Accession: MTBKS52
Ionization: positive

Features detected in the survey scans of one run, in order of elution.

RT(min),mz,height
17.26,601.557,3.4e1
17.26,671.622,2.8e1
17.26,615.561,2.6e1
17.26,391.286,2.2e1
17.26,685.678,1.5e1
17.27,536.525,3.8e1
17.27,640.667,2.0e1
17.27,619.441,1.9e1
17.28,355.288,2.8e1
17.28,406.338,1.9e1
17.28,509.492,1.5e1
17.28,147.935,1.0e1
17.28,538.537,3.6e1
17.28,674.655,3.6e1
17.28,587.521,2.7e1
17.28,671.656,1.9e1
17.28,494.468,1.7e1
17.28,774.789,1.3e1
17.28,124.090,1.1e1
17.28,821.754,1.0e1
17.29,637.641,2.9e1
17.29,581.579,2.8e1
17.29,573.521,2.2e1
17.29,129.992,2.1e1
17.30,621.617,3.9e1
17.30,644.616,3.4e1
17.30,217.111,2.7e1
17.30,663.478,1.7e1
17.30,170.101,1.3e1
17.30,530.463,1.0e1
17.31,576.560,3.7e1
17.31,666.697,3.0e1
17.31,536.513,2.6e1
17.31,710.667,2.3e1
17.32,593.590,3.9e1
17.32,524.516,3.1e1
17.32,158.972,2.1e1
17.32,531.373,2.0e1
17.33,628.572,2.4e1
17.33,520.481,2.0e1
17.33,726.709,1.8e1
17.34,226.960,3.4e1
17.34,563.543,3.2e1
17.34,658.637,3.2e1
17.34,548.529,2.8e1
17.34,689.674,2.1e1
17.34,111.020,1.3e1
17.34,663.643,2.9e1
17.34,686.653,2.1e1
17.34,629.571,1.9e1
17.34,826.706,1.5e1
17.34,492.443,1.3e1
17.34,149.025,9.1e0
17.35,609.620,3.4e1
17.35,538.534,3.2e1
17.35,641.585,2.4e1
17.35,484.499,9.1e0
17.36,603.564,3.0e1
17.36,672.631,3.0e1
17.36,526.533,2.6e1
17.37,618.611,3.8e1
17.37,678.681,3.5e1
17.37,577.548,3.3e1
17.37,565.544,3.1e1
17.37,498.499,1.4e1
17.38,658.624,3.6e1
17.38,675.679,2.2e1
17.38,571.491,2.1e1
17.38,355.298,1.8e1
17.38,521.489,1.7e1
17.38,557.492,1.5e1
17.39,562.535,3.2e1
17.39,661.644,3.0e1
17.39,656.623,2.6e1
17.39,547.494,1.7e1
17.39,149.942,9.1e0
17.39,761.763,8.3e0
17.39,602.567,3.4e1
17.39,587.537,3.4e1
17.39,615.563,3.1e1
17.39,575.548,3.1e1
17.39,643.591,2.4e1
17.39,215.132,2.0e1
17.39,545.487,1.6e1
17.39,695.633,1.4e1
17.39,540.451,1.3e1
17.40,158.968,2.7e1
17.40,112.091,2.0e1
17.40,535.498,1.8e1
17.40,621.430,1.6e1
17.40,259.155,1.2e1
17.40,480.455,9.1e0
17.41,652.659,3.5e1
17.41,567.558,2.9e1
17.41,561.520,2.1e1
17.42,616.581,3.2e1
17.42,617.583,2.6e1
17.42,541.569,1.1e1
17.43,642.606,2.7e1
17.43,537.502,2.6e1
17.43,697.656,1.6e1
17.43,570.469,1.6e1
17.43,826.723,1.4e1
17.44,564.554,3.9e1
17.44,677.668,2.6e1
17.44,217.108,2.4e1
17.44,698.666,2.1e1
17.44,494.475,1.5e1
17.44,495.472,1.1e1
17.44,124.089,1.0e1
17.45,668.618,2.6e1
17.45,734.732,2.3e1
17.45,637.638,3.4e1
17.45,413.282,2.5e1
17.45,526.543,2.3e1
17.46,498.514,1.5e1
17.46,355.287,1.3e1
17.47,540.555,3.6e1
17.47,674.662,3.4e1
17.47,657.602,2.7e1
17.47,574.529,2.6e1
17.47,504.439,9.1e0
17.48,595.600,3.6e1
17.48,607.592,3.5e1
17.48,130.164,5.1e0
17.49,619.607,3.8e1
17.49,226.961,3.5e1
17.49,538.542,3.5e1
17.49,591.563,3.3e1
17.49,689.682,2.2e1
17.49,484.488,1.4e1
17.49,500.537,8.1e0
17.50,603.550,3.3e1
17.50,548.512,3.2e1
17.50,534.499,2.8e1
17.50,217.108,2.8e1
17.50,158.967,2.6e1
17.50,586.515,2.1e1
17.50,519.483,1.3e1
17.50,512.502,1.2e1
17.50,567.571,3.2e1
17.50,553.556,2.9e1
17.50,563.544,2.7e1
17.50,537.528,2.0e1
17.50,523.508,1.9e1
17.50,528.559,1.6e1
17.50,750.730,1.3e1
17.50,111.020,1.0e1
17.51,615.555,2.8e1
17.51,124.090,1.0e1
17.52,645.610,3.2e1
17.52,711.666,2.1e1
17.52,170.095,1.2e1
17.53,273.177,3.7e1
17.53,589.556,3.4e1
17.53,522.508,3.0e1
17.53,668.609,2.6e1
17.53,673.646,2.3e1
17.53,413.272,2.2e1
17.53,399.320,1.7e1
17.53,149.936,1.1e1
17.54,616.580,3.7e1
17.54,588.555,3.1e1
17.54,688.671,3.0e1
17.54,339.344,2.2e1
17.54,757.668,9.5e0
17.55,629.572,2.3e1
17.55,557.499,1.4e1
17.56,623.604,3.5e1
17.56,590.562,3.3e1
17.56,265.972,3.0e1
17.56,722.697,2.5e1
17.56,714.671,2.3e1
17.56,102.091,1.7e1
17.56,716.675,2.1e1
17.57,565.552,3.7e1
17.57,112.094,2.6e1
17.57,215.133,2.1e1
17.57,613.544,2.1e1
17.57,705.704,1.6e1
17.57,740.699,1.6e1
17.58,537.506,2.0e1
17.58,197.982,1.2e1
17.59,646.615,3.7e1
17.59,674.650,3.6e1
17.59,718.693,2.9e1
17.59,694.687,2.6e1
17.59,546.502,2.4e1
17.59,598.627,2.1e1
17.59,575.411,1.6e1
17.60,604.589,3.5e1
17.60,663.642,2.6e1
17.61,578.569,3.7e1
17.61,617.568,1.9e1
17.61,754.708,1.8e1
17.61,530.844,1.7e1
17.62,638.654,3.4e1
17.62,802.797,3.0e1
17.62,645.588,2.9e1
17.62,129.990,2.8e1
